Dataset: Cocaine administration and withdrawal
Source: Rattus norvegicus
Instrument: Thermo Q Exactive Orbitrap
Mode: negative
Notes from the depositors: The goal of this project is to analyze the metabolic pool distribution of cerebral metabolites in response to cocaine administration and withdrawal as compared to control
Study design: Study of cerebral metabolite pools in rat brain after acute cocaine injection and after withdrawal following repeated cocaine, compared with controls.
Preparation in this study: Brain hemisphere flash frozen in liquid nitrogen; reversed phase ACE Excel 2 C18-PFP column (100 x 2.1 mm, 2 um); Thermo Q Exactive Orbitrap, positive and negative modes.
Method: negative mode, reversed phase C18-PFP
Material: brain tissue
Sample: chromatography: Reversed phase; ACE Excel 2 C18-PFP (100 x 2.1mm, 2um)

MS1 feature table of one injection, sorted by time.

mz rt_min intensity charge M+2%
322.1 1.96 1.1e4 - -
147.1 1.96 9.9e3 - -
417.2 1.96 9.8e3 1 27
355.2 1.96 7.4e3 - -
675.3 1.96 7.3e3 1 -
328.2 1.96 7.1e3 - -
357.2 1.96 5.9e3 - -
337.2 1.96 5.8e3 - -
873.1 1.96 5.8e3 1 -
862.0 1.96 2.5e4 1 -
803.5 1.96 2.1e4 1 -
351.2 1.96 1.8e4 - -
335.2 1.96 1.7e4 1 -
516.3 1.96 1.5e4 - -
535.5 1.96 9.2e3 - -
556.2 1.96 9.0e3 - -
194.1 1.96 8.7e3 - -
349.2 1.96 8.3e3 - -
459.2 1.96 8.3e3 1 27
587.1 1.96 7.7e3 - -
644.0 1.97 1.7e4 - -
900.4 1.97 1.2e4 1 24
402.2 1.97 8.4e3 - -
219.1 1.97 8.0e3 - -
518.2 1.97 7.8e3 1 -
922.7 1.97 6.8e3 - -
606.3 1.97 5.9e3 1 -
358.2 1.98 1.8e4 - -
178.1 1.98 1.1e4 - -
653.1 1.98 6.7e3 - -
387.2 1.98 6.6e3 - -
279.1 1.98 5.9e3 - -
489.1 1.99 2.6e4 - -
430.2 1.99 9.3e3 - -
842.3 1.99 9.0e3 1 -
431.2 1.99 8.5e3 - -
373.2 1.99 6.5e3 - -
693.4 1.99 5.9e3 - -
557.2 1.99 5.7e3 - -
823.2 2.00 3.1e4 1 9
533.1 2.00 1.7e4 1 -
306.1 2.00 1.4e4 - -
438.2 2.00 1.3e4 - -
541.3 2.00 1.0e4 - -
300.2 2.00 7.9e3 - -
350.1 2.00 6.9e3 - -
361.2 2.00 6.5e3 - -
488.3 2.00 6.3e3 - -
775.7 2.00 1.6e4 - -
283.3 2.00 8.6e3 - -
752.4 2.00 6.2e3 - -
637.1 2.00 5.7e3 - -
681.3 2.01 1.4e4 - -
776.3 2.01 9.9e3 - -
717.2 2.01 6.1e3 - -
186.2 2.01 5.9e3 - -
194.1 2.02 2.3e4 1 -
477.2 2.02 1.3e4 1 -
724.9 2.02 7.7e3 - -
745.0 2.02 7.1e3 - -
592.2 2.03 2.1e4 1 -
251.2 2.03 9.4e3 - -
706.2 2.03 6.0e3 - -
402.2 2.03 5.8e3 - -
590.3 2.04 2.6e4 1 -
707.2 2.04 6.5e3 - -
569.3 2.04 6.1e3 1 -
762.2 2.04 6.0e3 - -
680.3 2.04 3.2e4 - -
706.7 2.04 7.1e3 - -
199.1 2.04 6.9e3 - -
651.4 2.04 6.5e3 1 -
496.3 2.04 6.3e3 1 -
416.2 2.05 3.9e4 1 -
311.1 2.05 1.5e4 - -
810.2 2.05 1.2e4 1 -
178.1 2.05 1.1e4 - -
438.2 2.05 7.0e3 - -
814.3 2.05 6.3e3 - -
848.5 2.05 6.1e3 - -
383.2 2.05 5.9e3 - -
728.6 2.06 2.3e4 - -
411.2 2.06 1.9e4 - -
406.2 2.06 1.3e4 1 23
425.3 2.06 1.1e4 - -
331.2 2.06 6.7e3 - -
877.1 2.06 5.8e3 - -
179.1 2.07 1.4e4 - -
564.0 2.07 1.1e4 - -
485.4 2.07 1.0e4 - -
430.2 2.07 8.1e3 - -
622.2 2.07 7.7e3 - -
692.0 2.07 2.9e4 1 19
540.2 2.07 2.0e4 1 -
616.2 2.07 9.7e3 - -
494.0 2.07 7.2e3 - -
337.2 2.07 6.4e3 1 -
680.3 2.09 3.9e4 1 -
502.1 2.09 2.3e4 1 -
182.1 2.09 2.3e4 - -
549.2 2.09 1.9e4 1 -
767.2 2.09 1.2e4 - -
315.2 2.09 1.1e4 - -
897.5 2.09 6.9e3 - -
138.1 2.09 5.9e3 - -
486.3 2.09 5.9e3 - -
455.3 2.10 1.5e4 1 -
129.1 2.10 1.2e4 - -
434.1 2.10 1.1e4 1 -
420.3 2.10 6.5e3 - -
484.3 2.10 5.7e3 - -
395.2 2.11 2.9e4 - -
722.0 2.11 9.5e3 - -
446.3 2.11 6.8e3 1 -
201.1 2.11 6.8e3 - -
488.2 2.11 6.7e3 1 -
800.5 2.11 6.2e3 - -
221.2 2.11 1.4e4 - -
584.0 2.11 6.7e3 - -
220.3 2.11 6.3e3 - -
267.2 2.11 6.3e3 - -
363.1 2.12 2.4e4 1 -
864.0 2.12 2.0e4 1 -
537.1 2.12 1.5e4 1 -
399.1 2.12 1.1e4 1 -
514.3 2.12 1.0e4 - -
866.1 2.12 9.5e3 1 -
212.0 2.13 3.0e4 - -
260.1 2.13 2.2e4 - -
677.2 2.13 1.5e4 1 -
675.3 2.13 1.4e4 1 -
236.1 2.13 1.4e4 1 -
165.1 2.13 9.0e3 - -
424.1 2.13 7.4e3 - -
164.1 2.13 7.3e3 - -
348.1 2.13 7.1e3 - -
539.1 2.14 1.5e4 1 -
615.0 2.14 1.3e4 1 -
926.2 2.14 5.7e3 - -
288.2 2.14 2.9e4 1 10
544.9 2.14 2.8e4 - -
845.1 2.14 1.9e4 1 26
682.3 2.14 1.2e4 - -
758.6 2.14 1.1e4 1 -
705.1 2.14 9.5e3 - -
617.2 2.14 6.3e3 1 -
735.2 2.15 2.3e4 1 -
877.3 2.15 1.2e4 - -
874.2 2.15 1.2e4 - -
378.0 2.15 1.1e4 - -
792.2 2.15 7.5e3 - -
720.1 2.15 6.3e3 - -
898.3 2.15 5.8e3 - -
194.1 2.16 3.7e4 1 -
772.9 2.16 2.1e4 1 -
737.3 2.16 1.2e4 1 -
810.6 2.16 1.1e4 1 -
833.1 2.16 6.6e3 - -
194.3 2.16 3.6e4 1 -
943.8 2.16 3.6e4 1 21
392.1 2.16 2.5e4 1 -
454.1 2.16 1.8e4 - -
394.1 2.16 1.2e4 - -
598.2 2.16 1.2e4 - -
734.7 2.16 1.1e4 - -
772.2 2.16 1.1e4 - -
587.2 2.16 1.1e4 - -
671.7 2.16 1.0e4 - -
751.2 2.16 9.9e3 - -
811.9 2.16 9.7e3 - -
372.2 2.16 7.2e3 - -
659.1 2.16 6.8e3 - -
746.7 2.16 6.7e3 - -
609.4 2.16 6.1e3 - -
692.1 2.16 5.8e3 - -
603.9 2.17 3.2e4 1 -
650.5 2.17 3.1e4 - -
726.9 2.17 2.5e4 - -
253.0 2.17 2.1e4 - -
849.9 2.17 9.5e3 - -
879.5 2.17 9.5e3 1 -
954.1 2.17 9.1e3 - -
744.1 2.17 8.2e3 - -
269.3 2.17 7.8e3 - -
693.2 2.17 7.3e3 - -
730.1 2.17 7.1e3 - -
953.1 2.17 6.8e3 - -
511.1 2.17 6.0e3 - -
602.5 2.17 5.9e3 - -
822.1 2.17 5.8e3 - -
795.1 2.17 5.8e3 - -
625.5 2.18 3.8e4 - -
859.3 2.18 3.7e4 1 -
731.2 2.18 3.7e4 1 -
647.4 2.18 3.6e4 - -
686.4 2.18 3.2e4 1 -
254.1 2.18 3.0e4 - -
588.1 2.18 2.2e4 1 -
438.3 2.18 2.2e4 - -
561.0 2.18 2.0e4 - -
275.2 2.18 1.7e4 - -
858.3 2.18 1.6e4 - -
474.3 2.18 1.3e4 1 -
603.3 2.18 1.3e4 - -
664.4 2.18 1.2e4 1 -
856.2 2.18 1.2e4 - -
596.2 2.18 9.8e3 - -
863.9 2.18 9.7e3 - -
520.3 2.18 9.4e3 - -
762.0 2.18 8.7e3 1 -
524.2 2.18 7.4e3 - -
522.3 2.18 7.2e3 - -
670.1 2.18 7.1e3 - -
690.3 2.18 6.5e3 - -
671.1 2.18 6.2e3 - -
283.3 2.18 6.2e3 - -
371.2 2.18 6.1e3 - -
573.1 2.18 3.8e4 - -
783.1 2.18 2.6e4 1 -
998.5 2.18 1.8e4 1 -
646.4 2.18 1.7e4 - -
853.2 2.18 1.1e4 - -
206.1 2.18 1.1e4 - -
306.1 2.18 1.1e4 - -
572.3 2.18 9.9e3 - -
231.2 2.18 9.9e3 - -
335.2 2.18 9.7e3 - -
530.3 2.18 9.3e3 - -
726.5 2.18 8.4e3 - -
851.3 2.18 8.0e3 - -
495.4 2.18 7.6e3 - -
600.2 2.18 7.6e3 - -
599.1 2.18 7.4e3 - -
975.0 2.18 6.9e3 - -
626.2 2.18 6.7e3 - -
314.3 2.18 6.6e3 - -
666.2 2.18 6.5e3 - -
353.2 2.18 6.0e3 - -
245.2 2.18 5.8e3 - -
244.0 2.18 5.7e3 - -
485.4 2.18 5.7e3 - -
638.3 2.19 3.1e4 - -
434.3 2.19 3.0e4 1 -
643.4 2.19 2.6e4 1 -
548.1 2.19 2.2e4 - -
639.4 2.19 2.2e4 1 -
559.2 2.19 2.2e4 - -
844.0 2.19 2.0e4 - -
473.2 2.19 1.9e4 - -
339.4 2.19 1.5e4 - -
645.5 2.19 1.5e4 - -
560.0 2.19 1.5e4 - -
642.5 2.19 1.4e4 - -
904.6 2.19 1.4e4 - -
849.3 2.19 1.3e4 - -
641.4 2.19 1.2e4 - -
384.1 2.19 1.1e4 - -
654.6 2.19 1.0e4 - -
868.3 2.19 9.9e3 - -
869.3 2.19 8.9e3 - -
884.7 2.19 8.9e3 - -
891.0 2.19 8.4e3 - -
620.3 2.19 8.1e3 - -
847.9 2.19 7.6e3 - -
679.3 2.19 7.3e3 - -
433.5 2.19 7.2e3 - -
657.3 2.19 6.9e3 - -
612.3 2.19 6.7e3 1 -
812.8 2.19 6.4e3 - -
916.2 2.19 6.3e3 - -
492.3 2.19 6.2e3 - -
769.2 2.19 6.2e3 - -
250.1 2.19 5.9e3 - -
235.3 2.19 5.7e3 - -
340.1 2.20 3.8e4 1 -
635.3 2.20 3.3e4 1 -
706.1 2.20 3.0e4 1 19
844.4 2.20 1.9e4 1 22
349.3 2.20 1.6e4 - -
249.0 2.20 1.5e4 - -
316.2 2.20 1.2e4 - -
350.3 2.20 1.1e4 - -
695.1 2.20 1.1e4 - -
637.3 2.20 1.1e4 - -
653.1 2.20 9.4e3 - -
680.3 2.20 9.2e3 - -
615.4 2.20 8.4e3 - -
976.6 2.20 8.3e3 - -
846.7 2.20 8.2e3 - -
906.3 2.20 8.0e3 - -
761.4 2.20 7.3e3 - -
503.2 2.20 7.1e3 - -
842.5 2.20 7.0e3 - -
328.3 2.20 6.8e3 - -
959.1 2.20 6.5e3 - -
809.9 2.20 6.3e3 - -
518.3 2.20 2.9e4 1 -
178.1 2.20 2.7e4 1 -
301.1 2.20 1.9e4 - -
610.3 2.20 1.7e4 - -
529.3 2.20 1.5e4 - -
563.0 2.20 1.4e4 - -
505.0 2.20 1.3e4 1 -
562.2 2.20 1.3e4 - -
655.3 2.20 1.2e4 1 -
673.1 2.20 8.7e3 - -
694.4 2.20 8.5e3 1 -
172.2 2.20 7.7e3 - -
769.7 2.20 7.6e3 - -
336.2 2.20 7.0e3 - -
883.5 2.20 6.7e3 - -
281.2 2.20 6.5e3 - -
591.3 2.20 6.3e3 - -
324.2 2.20 6.3e3 - -
973.8 2.20 5.9e3 - -
876.7 2.20 5.8e3 - -
928.9 2.20 5.7e3 - -
724.1 2.21 2.3e4 1 -
926.3 2.21 2.1e4 1 -
260.2 2.21 2.1e4 1 -
445.1 2.21 1.8e4 1 -
463.2 2.21 1.3e4 - -
458.2 2.21 1.2e4 1 -
330.2 2.21 1.1e4 1 -
527.2 2.21 9.8e3 - -
676.2 2.21 8.8e3 - -
374.2 2.21 8.4e3 - -
875.2 2.21 8.3e3 1 -
866.2 2.21 6.9e3 - -
963.5 2.21 6.7e3 - -
675.1 2.21 6.6e3 - -
478.2 2.21 6.5e3 - -
956.5 2.21 6.4e3 - -
323.1 2.21 6.3e3 - -
298.2 2.21 6.0e3 - -
779.2 2.21 5.8e3 - -
426.2 2.21 5.8e3 - -
420.3 2.22 3.4e4 1 -
258.2 2.22 3.1e4 1 -
265.1 2.22 1.1e4 - -
464.1 2.22 8.5e3 - -
864.4 2.22 7.8e3 - -
925.5 2.22 7.7e3 - -
905.0 2.22 7.4e3 - -
197.1 2.22 6.0e3 - -
781.2 2.22 5.8e3 - -
841.2 2.23 1.6e4 1 29
297.1 2.23 1.5e4 - -
276.0 2.23 1.2e4 1 -
653.9 2.24 1.9e4 - -
854.7 2.24 7.0e3 - -
378.2 2.24 1.0e4 1 -
454.1 2.24 7.5e3 - -
582.2 2.24 7.4e3 - -
392.1 2.24 6.0e3 - -
651.1 2.25 3.6e4 1 -
713.9 2.25 2.0e4 1 25
735.3 2.25 9.8e3 1 -
574.2 2.25 6.2e3 - -
737.3 2.25 6.0e3 1 -
758.3 2.25 6.0e3 - -
783.1 2.26 1.2e4 - -
461.2 2.26 1.2e4 1 -
782.3 2.26 1.0e4 - -
732.0 2.26 9.9e3 - -
733.1 2.26 7.9e3 - -
414.2 2.27 1.1e4 - -
607.3 2.27 1.1e4 - -
396.2 2.27 8.4e3 - -
751.0 2.27 6.7e3 1 -
380.2 2.27 6.6e3 - -
455.2 2.27 1.7e4 1 -
367.2 2.27 1.5e4 1 21
608.2 2.27 1.4e4 1 -
606.1 2.27 6.5e3 - -
717.1 2.27 6.4e3 1 -
865.7 2.27 5.7e3 - -
282.2 2.28 1.5e4 - -
271.1 2.28 9.6e3 - -
411.2 2.28 8.8e3 - -
352.2 2.28 8.0e3 - -
750.3 2.28 6.5e3 - -
862.2 2.28 6.2e3 1 -
784.2 2.29 2.4e4 1 18
192.0 2.29 1.9e4 - -
172.1 2.29 1.2e4 - -
521.2 2.29 8.3e3 1 -
646.1 2.29 8.2e3 - -
836.9 2.29 8.1e3 1 -
713.6 2.29 8.1e3 - -
423.2 2.30 2.2e4 1 27
809.5 2.30 6.1e3 1 -
450.3 2.30 3.4e4 1 11
516.3 2.30 6.1e3 - -
389.0 2.31 3.4e4 1 -
932.3 2.31 1.0e4 - -
806.3 2.31 9.6e3 1 -
826.7 2.32 2.1e4 - -
825.7 2.32 9.7e3 - -
388.4 2.32 9.2e3 - -
